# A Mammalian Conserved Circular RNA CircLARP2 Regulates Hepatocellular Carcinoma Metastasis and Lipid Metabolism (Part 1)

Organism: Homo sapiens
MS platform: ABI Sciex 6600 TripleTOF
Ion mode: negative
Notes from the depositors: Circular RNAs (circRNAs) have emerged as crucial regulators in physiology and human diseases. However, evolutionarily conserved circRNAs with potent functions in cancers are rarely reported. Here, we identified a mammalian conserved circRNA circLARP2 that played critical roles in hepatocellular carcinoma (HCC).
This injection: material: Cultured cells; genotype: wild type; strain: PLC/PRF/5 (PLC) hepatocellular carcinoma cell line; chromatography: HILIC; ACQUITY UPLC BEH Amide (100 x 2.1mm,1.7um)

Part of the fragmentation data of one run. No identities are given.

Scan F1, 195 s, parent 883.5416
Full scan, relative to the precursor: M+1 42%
Product m/z	RelativeIntensity (%)
883.5402	100

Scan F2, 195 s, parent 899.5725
Product m/z	RelativeIntensity (%)
885.5504	100
899.5714	22
886.5541	7

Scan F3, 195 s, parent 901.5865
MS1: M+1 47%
Product m/z	RelativeIntensity (%)
899.5545	100
885.5420	50
886.5667	7

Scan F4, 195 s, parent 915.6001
Product m/z	RelativeIntensity (%)
915.5936	100
901.5743	38
885.5461	5
899.5587	4
902.5703	3
857.4888	3
857.5341	2

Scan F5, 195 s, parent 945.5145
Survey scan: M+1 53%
Product m/z	RelativeIntensity (%)
945.5244	100
943.5034	70
885.5504	32
915.5936	15
887.5502	12
887.6046	5
886.5541	5
888.5635	3
901.5574	3
915.6489	3

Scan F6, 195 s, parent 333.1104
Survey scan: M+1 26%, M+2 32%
Product m/z	RelativeIntensity (%)
128.0344	100
99.0081	11
123.0517	11
241.0632	11
84.0440	6
97.0451	6
122.0267	6
142.0529	6
150.0676	6
167.0816	6
190.0563	6
193.0590	6
241.0741	6
258.9294	6
260.9071	6
260.9252	6
315.0891	6

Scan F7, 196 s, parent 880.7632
Product m/z	RelativeIntensity (%)
871.5269	100
872.5518	6

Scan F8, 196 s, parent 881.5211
Product m/z	RelativeIntensity (%)
881.5193	100
871.5269	4

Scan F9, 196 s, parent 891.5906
Product m/z	RelativeIntensity (%)
881.5110	100
891.5854	62
882.5125	10

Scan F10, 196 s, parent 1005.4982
Product m/z	RelativeIntensity (%)
891.5854	100
881.5402	87
891.5561	79
945.5065	68
881.5026	66
1005.5057	63
931.4822	59
945.4719	50
945.5367	40
946.4962	30
891.6358	30
801.4315	20
881.4692	20
881.5693	20
931.5937	20
932.5031	20
969.4938	20
987.4972	20
403.4451	10
582.3141	10
751.3734	10
773.3553	10
773.3983	10
801.3956	10
815.4346	10
857.5295	10
871.5144	10
871.5393	10

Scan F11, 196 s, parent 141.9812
Product m/z	RelativeIntensity (%)
97.9289	100
95.9341	33
76.0228	6

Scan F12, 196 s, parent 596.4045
Product m/z	RelativeIntensity (%)
596.3987	100
283.2335	9
110.0238	3
337.2449	3
465.3002	3
181.0589	2
127.0521	2
258.1499	2
126.0153	1
130.0840	1
137.0699	1
198.0854	1
226.2195	1
283.2595	1
284.2441	1
299.1022	1
301.9790	1
329.1783	1
354.2765	1
419.2611	1
552.4019	1
552.4216	1
560.2366	1
97.9303	1
111.0520	1
140.9748	1
152.9855	1
187.1059	1

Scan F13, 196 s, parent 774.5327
Product m/z	RelativeIntensity (%)
596.4055	100
774.5397	88
687.4878	38
673.4786	15
597.4011	7
419.2697	5
423.2583	5
597.2946	5
674.4818	5
688.4866	5

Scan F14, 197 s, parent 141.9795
Product m/z	RelativeIntensity (%)
97.9374	100
65.9566	20

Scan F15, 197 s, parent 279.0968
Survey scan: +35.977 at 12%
Product m/z	RelativeIntensity (%)
136.0405	100
175.0891	51
92.0452	34
97.9304	34
161.0706	34
41.0005	17
42.9974	17
73.0292	17
110.0239	17
175.1003	17
203.0767	17
224.9430	17
242.9127	17

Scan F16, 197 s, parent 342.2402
Product m/z	RelativeIntensity (%)
130.0891	100
298.2502	40
185.1681	22
199.1828	22
211.1407	22
92.9262	11
94.9226	11
115.0846	11
128.0330	11
97.0425	5
99.0041	5
116.9249	5
182.1498	5
225.1580	5
241.1726	5
299.2484	5

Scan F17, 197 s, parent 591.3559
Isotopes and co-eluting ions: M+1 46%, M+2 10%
Product m/z	RelativeIntensity (%)
591.3522	100
412.2709	6
140.0805	3
142.9740	3
145.0616	3
368.2874	3

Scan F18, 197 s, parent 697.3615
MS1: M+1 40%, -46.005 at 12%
Product m/z	RelativeIntensity (%)
591.3624	100
241.0111	24
419.2560	24
492.4931	24
518.9935	24
89.9688	12
115.0379	12
283.2646	12
391.6566	12
412.2852	12
417.2358	12
463.9924	12
491.5113	12
517.9824	12
518.0080	12
545.4891	12
599.3096	12

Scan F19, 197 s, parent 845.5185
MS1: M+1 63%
Product m/z	RelativeIntensity (%)
845.5087	100
732.4830	31
645.4404	30
391.2285	5
646.4368	4
733.4911	3
255.2327	2
291.2281	2
409.2209	2
553.2715	2
697.3721	2
733.5178	2

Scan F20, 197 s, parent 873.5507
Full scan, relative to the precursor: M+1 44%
Product m/z	RelativeIntensity (%)
873.5411	100
855.5033	10
856.5270	1
845.5128	1
241.0090	1
845.4801	1
856.4900	1

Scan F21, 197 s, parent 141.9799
Product m/z	RelativeIntensity (%)
97.9346	100

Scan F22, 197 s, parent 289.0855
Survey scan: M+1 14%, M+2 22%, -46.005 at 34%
Product m/z	RelativeIntensity (%)
74.0184	100
74.0305	100
94.9171	100
94.9280	100
96.0402	100
96.9194	100
98.0236	100
113.0706	100
116.0514	100
116.0635	100
123.0503	100
164.0679	100

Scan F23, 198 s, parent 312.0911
Product m/z	RelativeIntensity (%)
46.9976	100
135.0443	100
148.0435	67
160.0361	67
202.0847	67
225.0821	67
41.9971	33
82.0275	33
119.0464	33
132.0452	33
134.0338	33
147.0467	33
241.0744	33
250.0734	33
257.9156	33
258.9139	33

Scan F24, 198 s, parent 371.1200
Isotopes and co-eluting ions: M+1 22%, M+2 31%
Product m/z	RelativeIntensity (%)
58.0292	100
99.0096	100
156.9986	100
201.0314	100
202.0767	100
337.1887	100

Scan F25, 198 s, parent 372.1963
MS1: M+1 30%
Product m/z	RelativeIntensity (%)
74.0233	100
294.2115	100
242.1949	67
277.1866	67
326.2028	67
338.2034	67
41.9962	33
58.0292	33
59.0160	33
88.0427	33
92.9303	33
128.0330	33
225.1959	33
276.2003	33
326.1876	33

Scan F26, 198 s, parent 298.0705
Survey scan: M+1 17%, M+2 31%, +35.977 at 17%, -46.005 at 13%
Product m/z	RelativeIntensity (%)
110.0607	100
92.9248	67
124.0358	67
129.0972	67
154.0546	67
154.0598	67
82.0325	33
140.0654	33
152.0693	33
152.0884	33

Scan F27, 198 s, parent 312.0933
Product m/z	RelativeIntensity (%)
46.9985	100
135.0442	100
160.0432	100
202.0806	100
227.0722	100
250.0933	100
312.0934	100
42.0016	50
46.9927	50
147.0500	50
148.0434	50
160.0325	50

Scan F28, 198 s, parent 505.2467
Product m/z	RelativeIntensity (%)
505.2502	100
226.0929	67
88.0321	33
130.0842	33
148.0349	33
288.1690	33
374.1511	33
374.1837	33
475.2372	33

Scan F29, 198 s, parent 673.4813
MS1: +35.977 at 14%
Product m/z	RelativeIntensity (%)
673.4902	100
281.2555	34
391.2144	25
78.9579	17
152.9926	17
255.2258	17
283.2668	17
409.2292	17
419.2528	17
437.2630	17
253.2229	8
410.2503	8
417.2327	8
505.2408	8

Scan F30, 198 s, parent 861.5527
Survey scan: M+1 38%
Product m/z	RelativeIntensity (%)
861.5509	100
847.5319	1

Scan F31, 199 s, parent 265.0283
Product m/z	RelativeIntensity (%)
96.9622	100
164.0156	100
100.0034	40
137.0025	40
146.8661	40
41.9971	20
74.0232	20
138.0027	20
139.0114	20
140.0122	20
148.0349	20
148.8652	20
163.0076	20
221.0297	20
221.0401	20

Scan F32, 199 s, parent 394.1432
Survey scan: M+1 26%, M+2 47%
Product m/z	RelativeIntensity (%)
291.2111	100
88.0426	49
308.2281	49
352.2274	49
340.2244	37
234.1864	25
260.0659	25
144.8653	12
146.8661	12
174.0939	12
198.1172	12
206.0731	12
290.2169	12
292.2071	12
305.0810	12
309.2304	12
352.2432	12

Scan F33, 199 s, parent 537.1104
Product m/z	RelativeIntensity (%)
471.2573	100
116.0498	50
116.0665	50
129.0972	50
142.9773	50
228.1639	50
272.1541	50
401.2104	50
465.0703	50
537.1035	50

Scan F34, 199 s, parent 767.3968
Product m/z	RelativeIntensity (%)
767.4045	100
751.3972	18
659.4555	12
746.4866	12
253.2207	6
446.0005	6
717.5381	6
747.4505	6
751.5243	6
752.3912	6

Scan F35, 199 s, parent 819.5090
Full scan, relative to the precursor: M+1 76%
Product m/z	RelativeIntensity (%)
767.3967	100
746.4866	67
783.4940	67
120.8438	33
241.0110	33
418.2263	33
498.3256	33
733.4641	33
733.4907	33
752.3989	33
767.4940	33
767.5291	33
768.3857	33
783.5294	33
816.8964	33

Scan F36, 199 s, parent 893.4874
Product m/z	RelativeIntensity (%)
893.4963	100
819.5009	51
835.5276	14
629.2150	9
820.4626	9
820.5189	9
833.5062	9
875.5228	9
783.4901	6
857.4973	6
78.9579	3
300.9595	3
629.2397	3
639.2578	3
655.2441	3
657.2094	3
657.2454	3
767.3734	3
767.4006	3
819.3923	3
820.4022	3
820.5712	3
833.4697	3
836.5311	3
857.5096	3
875.5477	3
885.5338	3

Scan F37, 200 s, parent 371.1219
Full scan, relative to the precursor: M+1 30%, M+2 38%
Product m/z	RelativeIntensity (%)
91.0556	100
103.0530	100
147.0433	100
164.0660	100
41.9980	50
59.0149	50
72.0074	50
101.0262	50
197.0902	50
309.1071	50

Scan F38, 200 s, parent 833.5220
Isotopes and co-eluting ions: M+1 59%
Product m/z	RelativeIntensity (%)
833.5106	100
747.4893	1

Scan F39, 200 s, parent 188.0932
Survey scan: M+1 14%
Product m/z	RelativeIntensity (%)
116.0756	100

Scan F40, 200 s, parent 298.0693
Product m/z	RelativeIntensity (%)
126.0012	100
152.0746	67
154.0442	67
154.0547	67
92.9289	33
110.0519	33
122.0594	33
124.0358	33
152.0607	33
154.0599	33

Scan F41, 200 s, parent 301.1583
Product m/z	RelativeIntensity (%)
87.9728	100
42.9983	50
92.9235	50
94.9266	50
114.0349	50
128.0441	50
128.0537	50
154.0233	50
282.9171	50

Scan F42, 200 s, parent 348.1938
Product m/z	RelativeIntensity (%)
88.0400	100
167.0782	67

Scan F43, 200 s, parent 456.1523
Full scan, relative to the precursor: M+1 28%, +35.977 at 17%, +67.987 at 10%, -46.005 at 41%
Product m/z	RelativeIntensity (%)
215.1141	100
92.9221	33
300.0876	33
326.1418	33
418.1518	33
418.1748	33

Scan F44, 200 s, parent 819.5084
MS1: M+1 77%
Product m/z	RelativeIntensity (%)
819.5053	100
805.5031	62
806.4804	20
783.4943	5
389.2133	3
733.4644	3
806.4245	3
806.4564	3

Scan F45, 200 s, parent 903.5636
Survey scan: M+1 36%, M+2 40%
Product m/z	RelativeIntensity (%)
903.5674	100
819.4772	33
819.5013	31
805.4911	16
805.4552	12
805.5190	12
820.4991	7
806.4764	5
867.4344	5
92.9235	2
253.2074	2
454.9596	2
719.4631	2
783.4668	2
783.5061	2
784.4897	2
805.4233	2
806.4924	2
820.4307	2
820.5435	2
885.5300	2

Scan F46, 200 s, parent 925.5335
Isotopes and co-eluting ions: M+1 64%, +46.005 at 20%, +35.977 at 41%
Product m/z	RelativeIntensity (%)
903.5801	100
819.5013	48
805.4990	39
819.5576	29
903.4872	29
819.4611	19
819.5375	19
903.4534	19
904.5518	19
805.4472	10
806.4963	10
820.5193	10
865.4078	10
865.4532	10
867.4137	10
867.4592	10

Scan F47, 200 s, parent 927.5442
Product m/z	RelativeIntensity (%)
927.5336	100
891.4691	16
891.4985	12
903.5632	12
925.5234	12
867.4509	8
892.4637	8
903.4492	8
903.5379	8
904.5392	8
925.4977	8
925.5789	8
152.9996	4
435.2558	4
805.4951	4
819.5013	4
865.4078	4
865.4739	4
903.4872	4
909.4988	4
925.5576	4
925.5917	4

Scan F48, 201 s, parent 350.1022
Product m/z	RelativeIntensity (%)
288.0617	100
41.9980	50
120.9735	50
144.0411	50
158.0602	50
164.9761	50
187.1022	50
187.1157	50
228.1130	50
229.1264	50

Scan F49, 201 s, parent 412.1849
Product m/z	RelativeIntensity (%)
374.1701	100
130.0858	40
136.0421	40
184.0434	40
140.9699	20
142.9739	20
144.8686	20
164.0641	20
223.9471	20
232.1031	20
261.1275	20

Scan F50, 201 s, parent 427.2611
Product m/z	RelativeIntensity (%)
88.0413	100
89.9701	67
427.2632	67
72.9380	33
87.9675	33
129.0637	33
130.0826	33
140.9732	33
142.9655	33
166.0879	33
195.9732	33
199.1351	33
248.9701	33
250.9696	33
266.1123	33
294.2234	33
301.9866	33

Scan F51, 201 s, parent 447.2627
Product m/z	RelativeIntensity (%)
130.0842	100
88.0426	67
72.9440	33
73.0388	33
140.9732	33
164.0641	33
242.1117	33
248.9790	33
261.1207	33
360.1192	33
368.1577	33
